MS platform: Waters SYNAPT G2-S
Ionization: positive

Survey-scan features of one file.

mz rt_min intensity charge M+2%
253.108 3.82 8.3e2 - -
304.119 3.82 5.0e2 - -
313.163 3.88 1.9e3 - -
147.081 3.88 6.9e2 - -
305.136 3.88 6.6e2 - -
335.148 3.88 6.6e2 - -
217.105 3.88 6.1e2 - -
399.103 3.94 2.7e3 - -
167.107 3.94 2.5e3 - -
381.116 3.94 2.5e3 - -
223.097 3.94 1.7e3 - -
137.060 3.94 1.7e3 - -
229.082 3.94 1.5e3 - -
211.132 3.94 1.5e3 - -
421.112 3.94 1.4e3 - -
245.080 3.94 4.5e2 - -
220.112 3.94 4.3e2 - -
331.115 3.94 3.8e2 - -
241.069 4.01 2.9e3 - -
423.127 4.01 1.9e3 - -
405.116 4.01 1.7e3 - -
269.136 4.07 2.6e3 - -
125.987 4.07 1.6e3 - -
306.136 4.07 6.9e2 - -
377.084 4.07 4.8e2 - -
138.990 4.07 3.2e2 - -
110.976 4.07 2.5e2 - -
471.183 4.15 2.5e3 - -
217.032 4.15 1.8e3 - -
454.209 4.15 1.7e3 - -
523.258 4.15 7.6e2 - -
381.153 4.15 6.0e2 - -
195.088 4.15 4.7e2 - -
313.109 4.15 4.6e2 - -
117.960 4.15 4.3e2 - -
318.172 4.15 2.6e2 - -
135.118 4.21 3.0e3 - -
233.076 4.21 2.9e3 - -
326.196 4.21 2.4e3 - -
189.091 4.21 1.7e3 - -
139.007 4.21 1.6e3 - -
281.072 4.21 9.1e2 - -
327.108 4.21 8.4e2 - -
235.094 4.21 7.9e2 - -
339.141 4.21 6.9e2 - -
234.083 4.29 1.4e3 - -
431.131 4.29 1.3e3 - -
455.187 4.29 1.2e3 - -
435.200 4.29 8.2e2 - -
231.098 4.29 7.3e2 - -
208.945 4.29 7.0e2 - -
523.251 4.29 6.6e2 - -
187.149 4.29 6.3e2 - -
319.152 4.29 5.5e2 - -
371.132 4.29 3.6e2 - -
409.183 4.35 2.5e3 - -
221.116 4.35 1.7e3 - -
180.103 4.40 1.3e3 - -
385.148 4.48 2.8e3 - -
209.116 4.48 2.5e3 - -
337.162 4.48 1.2e3 - -
413.141 4.48 1.1e3 - -
124.008 4.48 7.4e2 - -
339.178 4.48 7.2e2 - -
143.086 4.54 2.8e3 - -
145.102 4.54 2.8e3 - -
199.022 4.54 2.8e3 - -
131.087 4.54 2.7e3 - -
137.133 4.54 2.6e3 - -
239.107 4.54 2.6e3 - -
175.112 4.54 2.5e3 - -
446.087 4.54 2.3e3 - -
183.117 4.54 2.2e3 - -
189.092 4.54 2.2e3 - -
128.063 4.54 2.1e3 - -
187.112 4.54 2.0e3 - -
235.097 4.54 2.0e3 - -
213.128 4.54 1.9e3 - -
109.102 4.54 1.9e3 - -
159.030 4.54 1.8e3 - -
157.102 4.54 1.6e3 - -
189.127 4.54 1.5e3 - -
132.081 4.54 1.5e3 - -
171.117 4.54 1.4e3 - -
382.072 4.54 1.4e3 - -
219.102 4.54 1.3e3 - -
357.136 4.54 1.3e3 - -
169.101 4.54 1.3e3 - -
159.081 4.54 1.2e3 - -
281.137 4.54 1.2e3 - -
293.171 4.54 1.1e3 - -
263.128 4.54 1.1e3 - -
187.076 4.54 1.1e3 - -
203.143 4.54 1.0e3 - -
173.097 4.54 1.0e3 - -
181.123 4.54 1.0e3 - -
297.076 4.54 9.5e2 - -
232.997 4.54 9.4e2 - -
155.086 4.54 9.4e2 - -
185.132 4.54 9.1e2 - -
